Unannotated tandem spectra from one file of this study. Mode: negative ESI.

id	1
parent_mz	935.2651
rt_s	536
935.2680 Th / 23
917.7749 Th / 29
917.2749 Th / 51
911.7926 Th / 7
899.7947 Th / 19
899.2853 Th / 29
545.1725 Th / 9
383.1191 Th / 10
341.1068 Th / 8
221.0648 Th / 16
199.9682 Th / 10
179.0554 Th / 100
161.0444 Th / 22
143.0337 Th / 18

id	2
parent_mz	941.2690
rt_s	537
919.2732 Th / 4
918.7756 Th / 65
918.2748 Th / 100
899.7945 Th / 3
379.0611 Th / 2
289.0327 Th / 5
221.0676 Th / 3
211.0015 Th / 2
180.9888 Th / 8
179.0553 Th / 13
168.9908 Th / 9
161.0442 Th / 4
143.0336 Th / 5

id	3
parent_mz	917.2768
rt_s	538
917.2737 Th / 33
899.7933 Th / 56
899.2835 Th / 95
545.1710 Th / 7
383.1178 Th / 9
341.1065 Th / 8
323.0970 Th / 6
221.0671 Th / 16
200.0803 Th / 6
199.9676 Th / 11
179.0549 Th / 100
161.0439 Th / 20
143.0333 Th / 18
131.0333 Th / 6

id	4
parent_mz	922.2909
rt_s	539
900.2705 Th / 4
899.7925 Th / 68
899.2826 Th / 100
818.2643 Th / 3
341.1059 Th / 2
323.0966 Th / 2
221.0671 Th / 3
179.0548 Th / 19
161.0439 Th / 4
143.0333 Th / 5

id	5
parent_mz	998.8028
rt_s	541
998.8015 Th / 28
981.8281 Th / 16
981.3061 Th / 53
980.8106 Th / 100
980.3148 Th / 58
383.1186 Th / 8
341.1069 Th / 8
221.0647 Th / 12
180.9889 Th / 10
180.0595 Th / 6
179.0554 Th / 92
168.9889 Th / 11
161.0444 Th / 20
143.0338 Th / 19

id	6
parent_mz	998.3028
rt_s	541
998.3159 Th / 33
981.3237 Th / 3
980.8090 Th / 63
980.3140 Th / 100
545.1716 Th / 4
383.1174 Th / 5
341.1057 Th / 5
323.0966 Th / 3
221.0670 Th / 7
218.0651 Th / 3
217.9522 Th / 4
179.0548 Th / 57
161.0438 Th / 11
143.0333 Th / 10

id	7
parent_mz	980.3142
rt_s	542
980.3156 Th / 100
899.7930 Th / 2
899.2833 Th / 4
839.2633 Th / 2
545.1717 Th / 2
503.1587 Th / 1
485.1489 Th / 1
383.1173 Th / 2
341.1058 Th / 3
323.0963 Th / 2
221.0668 Th / 3
179.0546 Th / 23
161.0436 Th / 6
143.0330 Th / 6

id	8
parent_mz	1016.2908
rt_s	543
1016.3000 Th / 32
999.3002 Th / 10
998.7985 Th / 68
998.2916 Th / 100
992.8080 Th / 7
980.8137 Th / 57
980.3192 Th / 90
545.1752 Th / 7
383.1187 Th / 8
341.1072 Th / 9
221.0651 Th / 15
179.0556 Th / 83
161.0446 Th / 16
143.0338 Th / 13

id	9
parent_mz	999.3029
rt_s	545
999.3002 Th / 100
981.8257 Th / 14
981.3292 Th / 36
980.8064 Th / 68
980.3113 Th / 30
545.1707 Th / 4
383.1171 Th / 6
341.1115 Th / 7
221.0673 Th / 12
180.9906 Th / 7
179.0549 Th / 56
168.9905 Th / 8
161.0440 Th / 13
143.0334 Th / 12

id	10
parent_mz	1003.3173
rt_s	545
981.3022 Th / 10
980.8093 Th / 72
980.3146 Th / 100
899.2824 Th / 2
341.1055 Th / 2
221.0671 Th / 3
179.0547 Th / 19
161.0438 Th / 4
143.0332 Th / 5

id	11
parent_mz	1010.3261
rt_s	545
992.8033 Th / 2
992.2983 Th / 4
981.3025 Th / 8
980.8107 Th / 76
980.3164 Th / 100
899.2802 Th / 2
221.0649 Th / 2
179.0554 Th / 20
161.0445 Th / 5
143.0336 Th / 5

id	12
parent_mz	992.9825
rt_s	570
978.6588 Th / 3
978.2930 Th / 28
977.9809 Th / 80
977.6382 Th / 100
977.3241 Th / 77
923.6226 Th / 3
923.3074 Th / 3
545.1704 Th / 3
383.1164 Th / 3
341.1113 Th / 4
323.0962 Th / 3
221.0673 Th / 4

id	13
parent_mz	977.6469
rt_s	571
977.6383 Th / 100
923.9658 Th / 3
923.6219 Th / 4
923.3072 Th / 3
869.2871 Th / 1
707.2257 Th / 2
545.1699 Th / 3
503.1581 Th / 1
485.1480 Th / 1
383.1172 Th / 3
341.1117 Th / 5
323.0964 Th / 4
233.0657 Th / 1
221.0672 Th / 5

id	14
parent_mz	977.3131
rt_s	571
924.3008 Th / 35
923.9703 Th / 60
923.6243 Th / 82
923.2835 Th / 68
869.2753 Th / 28
707.2134 Th / 31
545.1737 Th / 68
503.1575 Th / 30
485.1481 Th / 30
383.1186 Th / 63
341.1066 Th / 100
323.0973 Th / 84
233.0670 Th / 26
221.0650 Th / 93

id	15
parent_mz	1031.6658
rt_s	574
1031.6802 Th / 100
977.9861 Th / 3
977.6422 Th / 4
977.3290 Th / 3
937.6282 Th / 1
869.2870 Th / 1
707.2147 Th / 1
545.1726 Th / 3
503.1589 Th / 1
485.1494 Th / 2
383.1177 Th / 3
341.1063 Th / 4
323.0967 Th / 3
221.0675 Th / 4

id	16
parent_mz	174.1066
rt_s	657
174.1080 Th / 9
157.0804 Th / 3
156.9427 Th / 22
155.9450 Th / 46
154.9469 Th / 3
146.9592 Th / 38
145.9991 Th / 15
133.0854 Th / 6
132.0854 Th / 100
131.0815 Th / 35
118.9652 Th / 17
102.0079 Th / 8
76.9685 Th / 2
65.9968 Th / 13

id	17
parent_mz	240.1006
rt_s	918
222.9224 Th / 8
222.0630 Th / 100
212.9356 Th / 31
204.0501 Th / 11
194.9271 Th / 68
159.9874 Th / 5
152.9667 Th / 13
150.9152 Th / 9
144.9972 Th / 5
123.8424 Th / 5
86.0080 Th / 5

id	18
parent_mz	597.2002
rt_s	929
551.1984 Th / 6
166.0525 Th / 100
79.9557 Th / 19

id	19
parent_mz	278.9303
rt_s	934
232.9253 Th / 100
214.9123 Th / 53

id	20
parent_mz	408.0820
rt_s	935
362.0734 Th / 8
166.0526 Th / 100
79.9557 Th / 17

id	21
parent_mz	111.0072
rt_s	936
111.0076 Th / 100
83.0119 Th / 3
73.9116 Th / 1
67.0173 Th / 53

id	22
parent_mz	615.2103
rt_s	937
330.1060 Th / 11
284.1008 Th / 18
166.0526 Th / 100
79.9557 Th / 11

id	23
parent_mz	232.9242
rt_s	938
232.9252 Th / 74
215.9134 Th / 5
214.9122 Th / 100
196.9032 Th / 2
172.9575 Th / 3
154.9468 Th / 6
76.9680 Th / 3

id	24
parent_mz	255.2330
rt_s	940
255.2323 Th / 100

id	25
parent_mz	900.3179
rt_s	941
818.2930 Th / 3
609.1746 Th / 2
330.1058 Th / 4
284.1006 Th / 4
166.0525 Th / 100
79.9557 Th / 20

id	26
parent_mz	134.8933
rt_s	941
134.8936 Th / 100
109.9404 Th / 1
99.9244 Th / 5
91.0115 Th / 1
90.0083 Th / 1
65.9968 Th / 2
65.0127 Th / 1

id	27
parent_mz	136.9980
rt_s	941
136.9982 Th / 17
109.9984 Th / 4
99.9243 Th / 6
93.0325 Th / 3
65.9972 Th / 100
65.0131 Th / 2

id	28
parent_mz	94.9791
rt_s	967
94.9793 Th / 27
76.9684 Th / 100

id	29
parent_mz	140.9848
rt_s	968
115.0116 Th / 3
114.0086 Th / 100
100.0389 Th / 6
97.9870 Th / 3
96.9430 Th / 2
95.0124 Th / 3
90.0079 Th / 3
71.0123 Th / 7
65.0130 Th / 15

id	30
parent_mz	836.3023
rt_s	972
166.0525 Th / 100
79.9557 Th / 24

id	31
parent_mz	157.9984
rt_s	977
157.9980 Th / 34
130.0033 Th / 16
123.9008 Th / 2
103.0119 Th / 4
102.0080 Th / 100
71.0121 Th / 2

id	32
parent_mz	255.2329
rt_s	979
255.2323 Th / 100
219.8453 Th / 7

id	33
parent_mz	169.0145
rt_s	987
169.0153 Th / 100
150.9885 Th / 2
142.0038 Th / 10
141.0201 Th / 12
139.0494 Th / 2
126.0084 Th / 4
118.0037 Th / 3
114.0086 Th / 12
109.0393 Th / 14
102.0081 Th / 2
81.9516 Th / 4
81.0445 Th / 1
65.9970 Th / 30
65.0130 Th / 8

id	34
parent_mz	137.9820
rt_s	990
137.9813 Th / 6
111.9364 Th / 3
109.9985 Th / 2
67.0005 Th / 4
65.9972 Th / 100

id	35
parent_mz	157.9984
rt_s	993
157.9981 Th / 34
130.0034 Th / 16
103.0119 Th / 4
102.0080 Th / 100

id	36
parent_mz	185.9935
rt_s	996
185.9927 Th / 41
160.0137 Th / 3
157.9982 Th / 31
144.0185 Th / 3
142.0038 Th / 5
130.0035 Th / 20
116.0242 Th / 8
115.0115 Th / 4
114.0086 Th / 13
103.0113 Th / 4
102.0081 Th / 100
89.0128 Th / 7
65.9970 Th / 18
65.0130 Th / 6

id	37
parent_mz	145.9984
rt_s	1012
145.9987 Th / 24
102.0081 Th / 6
67.0004 Th / 3
65.9970 Th / 100

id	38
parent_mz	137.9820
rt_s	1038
111.9360 Th / 29
109.9983 Th / 3
67.0004 Th / 4
65.9970 Th / 100

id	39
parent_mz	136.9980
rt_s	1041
136.9978 Th / 13
111.9360 Th / 19
109.9982 Th / 3
65.9970 Th / 100

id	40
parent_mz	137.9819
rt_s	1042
111.9362 Th / 21
109.9982 Th / 3
67.0004 Th / 5
65.9971 Th / 100

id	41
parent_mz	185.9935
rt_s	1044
185.9926 Th / 40
160.0138 Th / 5
157.9981 Th / 32
144.0196 Th / 5
142.0038 Th / 6
130.0035 Th / 21
116.0241 Th / 13
115.0116 Th / 5
114.0085 Th / 16
103.0121 Th / 4
102.0081 Th / 100
89.0127 Th / 13
65.9970 Th / 20
65.0130 Th / 10

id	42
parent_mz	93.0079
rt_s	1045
93.0077 Th / 39
65.9970 Th / 100
65.0129 Th / 18

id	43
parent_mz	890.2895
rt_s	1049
320.0735 Th / 95
270.0821 Th / 100
188.1114 Th / 2
166.0526 Th / 43
152.0382 Th / 2
79.9557 Th / 15

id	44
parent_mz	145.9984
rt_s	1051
145.9992 Th / 21
102.0083 Th / 6
67.0005 Th / 3
65.9972 Th / 100

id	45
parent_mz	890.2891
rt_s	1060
320.0733 Th / 96
270.0819 Th / 100
188.1115 Th / 2
166.0526 Th / 43
79.9557 Th / 14

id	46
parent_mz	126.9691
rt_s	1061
126.9689 Th / 60
85.0029 Th / 14
84.0440 Th / 5
83.0123 Th / 3
79.9561 Th / 3
71.0122 Th / 44
65.9970 Th / 100
59.0123 Th / 2
57.0329 Th / 3

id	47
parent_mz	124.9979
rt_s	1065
124.9980 Th / 100
96.9089 Th / 1
82.0936 Th / 1
81.0075 Th / 1

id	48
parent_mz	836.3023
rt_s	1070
166.0525 Th / 100
79.9557 Th / 23

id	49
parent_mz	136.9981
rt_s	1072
136.9977 Th / 13
111.9358 Th / 15
109.9979 Th / 3
93.0330 Th / 2
65.9969 Th / 100

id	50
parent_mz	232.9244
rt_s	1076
232.9253 Th / 73
215.9136 Th / 4
214.9122 Th / 100
76.9681 Th / 3

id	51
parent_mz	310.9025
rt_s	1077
292.8925 Th / 48
274.8807 Th / 100

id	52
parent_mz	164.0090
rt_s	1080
164.0090 Th / 7
137.9824 Th / 14
136.9978 Th / 36
136.0250 Th / 11
121.9873 Th / 10
121.0283 Th / 93
93.0077 Th / 13
75.0070 Th / 2
65.9970 Th / 100
65.0130 Th / 7
